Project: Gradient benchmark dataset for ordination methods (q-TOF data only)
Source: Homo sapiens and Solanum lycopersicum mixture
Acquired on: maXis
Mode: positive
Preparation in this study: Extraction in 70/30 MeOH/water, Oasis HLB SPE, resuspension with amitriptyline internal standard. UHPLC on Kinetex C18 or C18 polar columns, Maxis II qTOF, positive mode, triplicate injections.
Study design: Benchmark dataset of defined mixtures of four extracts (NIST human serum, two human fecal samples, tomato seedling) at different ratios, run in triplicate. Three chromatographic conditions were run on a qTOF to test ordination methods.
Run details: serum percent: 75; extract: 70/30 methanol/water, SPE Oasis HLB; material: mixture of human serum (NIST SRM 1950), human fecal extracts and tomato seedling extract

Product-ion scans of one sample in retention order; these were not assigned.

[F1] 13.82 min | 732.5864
Intense, > 33 %: 414.3009	184.0747
Moderate, 8–33 %: 415.3051	339.2685	321.2560	416.3117	215.1805
Faint, ≤ 8 %: 340.2719	201.1671	243.1808	211.1456	158.0820	307.2103	280.1910	278.1738

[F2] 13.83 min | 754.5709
Intense, > 33 %: 184.0740	754.5612
Faint, ≤ 8 %: 145.0993

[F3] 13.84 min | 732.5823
Intense, > 33 %: 414.3002	184.0739	415.3027	339.2680
Moderate, 8–33 %: 321.2563	158.0804	215.1806	161.1332	203.1463	278.1775	252.1620	201.1627	229.1613	416.3125	340.2697
Faint, ≤ 8 %: 229.1975	304.1912	185.0759

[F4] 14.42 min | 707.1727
Intense, > 33 %: 707.1686
Faint, ≤ 8 %: 355.0705	299.0610	356.0747	361.0299	357.0697	300.0645	184.0746	225.0524	431.0919	301.0610	285.0157	360.0248	371.1006	223.0630	287.0026	597.4838	358.0687

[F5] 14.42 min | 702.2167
Intense, > 33 %: 355.0695	184.0742	359.0296	223.0659	299.0638	285.0124
Moderate, 8–33 %: 356.0687	225.0443	371.1022	357.0680	300.0643	429.0919	360.0303	361.0294	281.0519	167.0567	286.0097	373.0826

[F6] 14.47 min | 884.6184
Intense, > 33 %: 305.9817
Moderate, 8–33 %: 306.9774	627.5334	882.4963	657.5035	494.3188	736.1027

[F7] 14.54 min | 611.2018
Intense, > 33 %: 355.0710	239.0966	299.0624	285.0117	167.0582	356.0717	418.9952
Moderate, 8–33 %: 357.0676	419.9964	221.0864	240.0993	303.0210	415.0342	287.0087	266.9990	300.0604	286.0140	149.0463

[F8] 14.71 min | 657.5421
Intense, > 33 %: 401.2650	357.2783
Moderate, 8–33 %: 375.2521	402.2655	358.2828	125.0226	201.1650	265.2413	215.1871	376.2608	229.2000
Faint, ≤ 8 %: 175.1305	247.2446	257.2239	261.1881	247.1634	402.2263	121.1039

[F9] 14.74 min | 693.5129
Intense, > 33 %: 693.5053
Moderate, 8–33 %: 184.0729	522.5333
Faint, ≤ 8 %: 125.0849	149.1374	321.2424	185.0813	237.1083	675.6000	189.1295	212.1551

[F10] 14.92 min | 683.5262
Intense, > 33 %: 401.2668	683.5200
Moderate, 8–33 %: 402.2718	403.2813

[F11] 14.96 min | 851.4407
Intense, > 33 %: 683.5228	401.2660	684.5283
Moderate, 8–33 %: 402.2693
Faint, ≤ 8 %: 685.5243	683.3987	341.1563	306.9802

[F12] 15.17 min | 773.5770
Intense, > 33 %: 773.5670	184.0741
Moderate, 8–33 %: 415.2844
Faint, ≤ 8 %: 416.2863	373.1810	185.0811	357.2760	360.2916	233.1754	359.2927	359.2634	377.1126	606.2091	371.2444
